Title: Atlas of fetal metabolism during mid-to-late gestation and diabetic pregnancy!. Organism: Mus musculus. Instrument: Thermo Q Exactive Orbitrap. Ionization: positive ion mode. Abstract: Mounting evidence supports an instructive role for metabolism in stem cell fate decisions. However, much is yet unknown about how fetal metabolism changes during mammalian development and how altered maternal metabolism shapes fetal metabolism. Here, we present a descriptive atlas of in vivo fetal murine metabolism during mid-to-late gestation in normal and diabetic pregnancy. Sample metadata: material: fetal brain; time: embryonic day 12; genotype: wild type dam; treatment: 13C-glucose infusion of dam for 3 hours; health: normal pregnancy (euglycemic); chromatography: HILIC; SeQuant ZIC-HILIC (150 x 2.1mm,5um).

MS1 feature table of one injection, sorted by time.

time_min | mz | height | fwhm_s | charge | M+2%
10.66 | 510.971 | 8.8e3 | 23 | - | -
10.66 | 118.051 | 7.7e3 | 62 | - | -
10.66 | 151.086 | 7.7e3 | 137 | - | -
10.72 | 213.071 | 1.3e5 | 17 | - | -
10.72 | 297.056 | 1.0e5 | 23 | - | -
10.72 | 264.071 | 8.2e4 | 16 | - | -
10.72 | 193.034 | 6.6e4 | 20 | - | -
10.72 | 214.074 | 5.2e4 | 20 | - | -
10.72 | 296.097 | 4.9e4 | 23 | - | -
10.72 | 299.063 | 4.8e4 | 23 | - | -
10.72 | 256.030 | 4.1e4 | 23 | - | -
10.72 | 298.059 | 4.0e4 | 27 | - | -
10.72 | 147.029 | 3.3e4 | 20 | - | -
10.72 | 195.041 | 3.3e4 | 17 | - | -
10.72 | 224.076 | 3.3e4 | 23 | - | -
10.72 | 250.038 | 3.1e4 | 58 | - | -
10.72 | 238.092 | 2.4e4 | 23 | - | -
10.72 | 407.042 | 2.4e4 | 16 | - | -
10.72 | 298.103 | 2.4e4 | 16 | - | -
10.72 | 409.049 | 2.3e4 | 16 | - | -
10.72 | 528.941 | 2.2e4 | 37 | - | -
10.72 | 194.037 | 2.2e4 | 20 | - | -
10.72 | 297.100 | 2.2e4 | 16 | - | -
10.72 | 300.066 | 1.9e4 | 23 | - | -
10.72 | 215.077 | 1.8e4 | 17 | - | -
10.72 | 175.024 | 1.8e4 | 20 | - | -
10.72 | 274.040 | 1.7e4 | 23 | - | -
10.72 | 258.036 | 1.7e4 | 20 | - | -
10.72 | 408.046 | 1.6e4 | 16 | - | -
10.72 | 238.001 | 1.5e4 | 27 | - | -
10.72 | 196.044 | 1.5e4 | 13 | - | -
10.72 | 257.033 | 1.5e4 | 20 | - | -
10.72 | 220.033 | 1.4e4 | 20 | - | -
10.72 | 299.054 | 1.3e4 | 17 | - | -
10.72 | 149.035 | 1.3e4 | 13 | - | -
10.72 | 139.002 | 1.2e4 | 13 | - | -
10.72 | 225.080 | 1.2e4 | 16 | - | -
10.72 | 104.044 | 9.8e3 | 20 | - | -
10.72 | 235.003 | 9.6e3 | 13 | - | -
10.72 | 225.123 | 9.1e3 | 107 | - | -
10.72 | 384.220 | 8.6e3 | 58 | - | -
10.72 | 81.045 | 6.9e3 | 75 | - | -
10.72 | 150.076 | 6.0e3 | 30 | - | -
10.77 | 230.990 | 1.3e5 | 23 | - | -
10.77 | 218.026 | 1.2e5 | 20 | - | -
10.77 | 232.997 | 5.4e4 | 23 | - | -
10.77 | 219.029 | 5.0e4 | 20 | - | -
10.77 | 231.993 | 4.0e4 | 23 | - | -
10.77 | 236.998 | 3.4e4 | 41 | - | -
10.77 | 286.053 | 2.7e4 | 17 | - | -
10.77 | 234.000 | 2.0e4 | 23 | - | -
10.77 | 278.012 | 1.6e4 | 30 | - | -
10.77 | 606.083 | 1.3e4 | 13 | - | -
10.77 | 270.180 | 1.2e4 | 160 | - | -
10.77 | 264.159 | 1.0e4 | 156 | - | -
10.77 | 313.033 | 9.0e3 | 24 | - | -
10.83 | 347.023 | 2.7e4 | 34 | - | -
10.83 | 143.081 | 1.9e4 | 534 | - | -
10.83 | 239.004 | 1.4e4 | 34 | - | -
10.83 | 365.994 | 6.5e3 | 17 | - | -
10.88 | 257.152 | 3.7e4 | 23 | - | -
10.88 | 344.013 | 2.2e4 | 24 | 1 | -
10.88 | 284.196 | 1.6e4 | 180 | - | -
10.88 | 343.009 | 1.4e4 | 24 | - | -
10.88 | 322.992 | 1.1e4 | 31 | - | -
10.88 | 112.051 | 8.9e3 | 103 | - | -
10.88 | 252.044 | 8.4e3 | 44 | - | -
10.88 | 415.210 | 6.6e3 | 51 | - | -
10.88 | 154.086 | 5.8e3 | 17 | - | -
10.94 | 505.959 | 8.4e4 | 24 | - | -
10.94 | 546.986 | 4.9e4 | 27 | 1 | -
10.94 | 522.987 | 3.8e4 | 27 | 1 | -
10.94 | 342.006 | 1.6e4 | 30 | - | -
10.94 | 487.000 | 1.4e4 | 17 | - | -
10.94 | 219.134 | 1.2e4 | 27 | - | -
10.94 | 501.017 | 1.1e4 | 17 | - | -
10.94 | 489.007 | 1.1e4 | 20 | - | -
10.94 | 114.055 | 1.0e4 | 529 | - | -
10.94 | 251.041 | 9.5e3 | 20 | - | -
10.94 | 369.005 | 9.0e3 | 27 | - | -
10.94 | 543.957 | 8.7e3 | 20 | - | -
10.94 | 189.123 | 7.3e3 | 100 | - | -
10.94 | 104.074 | 7.2e3 | 41 | - | -
11.00 | 505.974 | 3.8e4 | 27 | - | -
11.00 | 344.048 | 3.5e4 | 14 | - | -
11.00 | 409.155 | 2.9e4 | 14 | - | -
11.00 | 527.939 | 2.5e4 | 28 | - | -
11.00 | 603.935 | 1.0e4 | 28 | - | -
11.00 | 404.024 | 6.6e3 | 27 | - | -
11.00 | 551.953 | 6.4e3 | 28 | - | -
11.06 | 328.074 | 1.6e5 | 17 | 1 | -
11.06 | 306.075 | 6.4e4 | 21 | - | -
11.06 | 539.162 | 2.8e4 | 14 | - | -
11.06 | 263.087 | 2.7e4 | 17 | - | -
11.06 | 175.144 | 2.6e4 | 21 | - | -
11.06 | 298.187 | 1.7e4 | 31 | - | -
11.06 | 177.054 | 8.7e3 | 93 | - | -
11.06 | 625.918 | 8.2e3 | 17 | - | -
11.06 | 134.117 | 8.1e3 | 21 | - | -
11.06 | 206.055 | 7.5e3 | 100 | - | -
11.06 | 103.087 | 7.5e3 | 117 | - | -
11.06 | 113.071 | 6.8e3 | 35 | - | -
11.06 | 128.107 | 6.4e3 | 87 | - | -
11.12 | 133.138 | 4.6e4 | 28 | - | -
11.12 | 133.091 | 2.9e4 | 14 | - | -
11.12 | 133.101 | 2.1e4 | 28 | - | -
11.12 | 438.182 | 1.9e4 | 14 | - | -
11.12 | 402.226 | 1.2e4 | 14 | - | -
11.12 | 157.074 | 6.8e3 | 76 | - | -
11.12 | 188.092 | 6.6e3 | 94 | - | -
11.12 | 118.082 | 4.8e3 | 66 | - | -
11.17 | 344.184 | 5.9e4 | 25 | 1 | -
11.17 | 424.101 | 4.6e4 | 17 | 1 | -
11.17 | 133.102 | 3.2e4 | 21 | - | -
11.17 | 70.066 | 1.4e4 | 28 | - | -
11.17 | 137.110 | 1.3e4 | 24 | - | -
11.17 | 133.090 | 1.1e4 | 25 | - | -
11.17 | 119.081 | 9.0e3 | 17 | - | -
11.17 | 133.105 | 7.8e3 | 21 | - | -
11.23 | 155.079 | 6.6e4 | 28 | - | -
11.23 | 177.061 | 2.7e4 | 24 | - | -
11.23 | 163.108 | 1.9e4 | 32 | - | -
11.23 | 116.038 | 1.3e4 | 24 | - | -
11.23 | 195.059 | 9.2e3 | 17 | - | -
11.23 | 177.086 | 8.6e3 | 42 | - | -
11.23 | 180.904 | 7.4e3 | 70 | - | -
11.23 | 253.147 | 6.0e3 | 63 | - | -
11.29 | 218.984 | 1.5e4 | 93 | - | -
11.29 | 240.925 | 6.3e3 | 59 | - | -
11.29 | 196.093 | 5.7e3 | 14 | - | -
11.35 | 142.948 | 6.8e4 | 87 | - | -
11.35 | 257.152 | 3.6e4 | 35 | - | -
11.35 | 164.930 | 2.8e4 | 80 | - | -
11.35 | 203.006 | 2.6e4 | 90 | - | -
11.35 | 220.925 | 2.2e4 | 84 | - | -
11.35 | 158.922 | 9.8e3 | 80 | - | -
11.35 | 354.035 | 7.7e3 | 70 | - | -
11.35 | 260.010 | 6.9e3 | 66 | - | -
11.35 | 200.128 | 6.5e3 | 100 | - | -
11.35 | 245.149 | 5.4e3 | 24 | - | -
11.41 | 201.973 | 1.3e4 | 80 | - | -
11.41 | 235.164 | 1.1e4 | 17 | - | -
11.46 | 100.112 | 1.1e5 | 42 | 1 | -
11.46 | 369.249 | 1.0e5 | 28 | 1 | -
11.46 | 358.029 | 5.8e4 | 21 | - | -
11.46 | 341.002 | 5.6e4 | 25 | - | -
11.46 | 362.984 | 2.7e4 | 25 | - | -
11.46 | 384.967 | 9.1e3 | 14 | - | -
11.52 | 598.067 | 1.0e5 | 17 | 1 | 22
11.52 | 185.128 | 3.3e4 | 28 | - | -
11.52 | 604.087 | 3.1e4 | 17 | - | -
11.52 | 603.023 | 3.0e4 | 17 | 1 | -
11.52 | 405.008 | 2.6e4 | 17 | - | -
11.52 | 601.076 | 2.0e4 | 17 | - | -
11.52 | 422.035 | 1.3e4 | 14 | - | -
11.52 | 625.005 | 1.1e4 | 17 | - | -
11.52 | 603.083 | 1.1e4 | 14 | - | -
11.52 | 609.043 | 7.2e3 | 14 | - | -
11.52 | 354.284 | 6.1e3 | 56 | - | -
11.58 | 357.249 | 1.0e5 | 28 | 1 | -
11.58 | 179.128 | 3.9e4 | 21 | - | -
11.58 | 499.079 | 2.9e4 | 17 | - | -
11.58 | 174.160 | 1.3e4 | 32 | - | -
11.58 | 118.052 | 9.6e3 | 90 | - | -
11.58 | 190.132 | 9.5e3 | 21 | - | -
11.58 | 621.568 | 8.1e3 | 17 | - | -
11.58 | 567.946 | 5.8e3 | 24 | - | -
11.58 | 280.983 | 5.6e3 | 70 | - | -
11.58 | 172.169 | 4.9e3 | 49 | - | -
11.64 | 523.997 | 2.0e5 | 25 | 1 | 13
11.64 | 563.976 | 4.7e4 | 28 | 1 | 17
11.64 | 257.152 | 3.8e4 | 21 | - | -
11.64 | 545.980 | 3.1e4 | 25 | - | -
11.64 | 562.993 | 3.0e4 | 25 | - | -
11.64 | 586.993 | 2.6e4 | 25 | 1 | -
11.64 | 144.102 | 2.1e4 | 41 | - | -
11.64 | 585.958 | 2.0e4 | 25 | - | -
11.64 | 527.007 | 1.6e4 | 24 | - | -
11.64 | 529.014 | 1.6e4 | 25 | - | -
11.64 | 545.963 | 1.3e4 | 21 | - | -
11.64 | 528.011 | 9.4e3 | 17 | - | -
11.64 | 561.944 | 7.8e3 | 24 | - | -
11.64 | 187.107 | 6.4e3 | 94 | - | -
11.64 | 392.287 | 6.1e3 | 77 | - | -
11.64 | 665.925 | 5.9e3 | 14 | - | -
11.64 | 156.138 | 5.4e3 | 21 | - | -
11.64 | 268.190 | 5.1e3 | 14 | - | -
11.70 | 212.127 | 7.0e4 | 42 | - | -
11.70 | 372.215 | 6.7e4 | 21 | 1 | -
11.70 | 183.110 | 3.6e4 | 24 | - | -
11.70 | 243.157 | 2.7e4 | 24 | - | -
11.70 | 581.003 | 2.1e4 | 25 | 1 | -
11.70 | 218.150 | 9.7e3 | 21 | - | -
11.70 | 164.128 | 9.2e3 | 62 | - | -
11.70 | 567.961 | 9.2e3 | 18 | - | -
11.70 | 541.023 | 8.9e3 | 17 | - | -
11.70 | 643.942 | 8.7e3 | 14 | - | -
11.70 | 332.053 | 8.2e3 | 77 | - | -
11.70 | 221.017 | 7.5e3 | 73 | - | -
11.70 | 205.118 | 7.1e3 | 66 | - | -
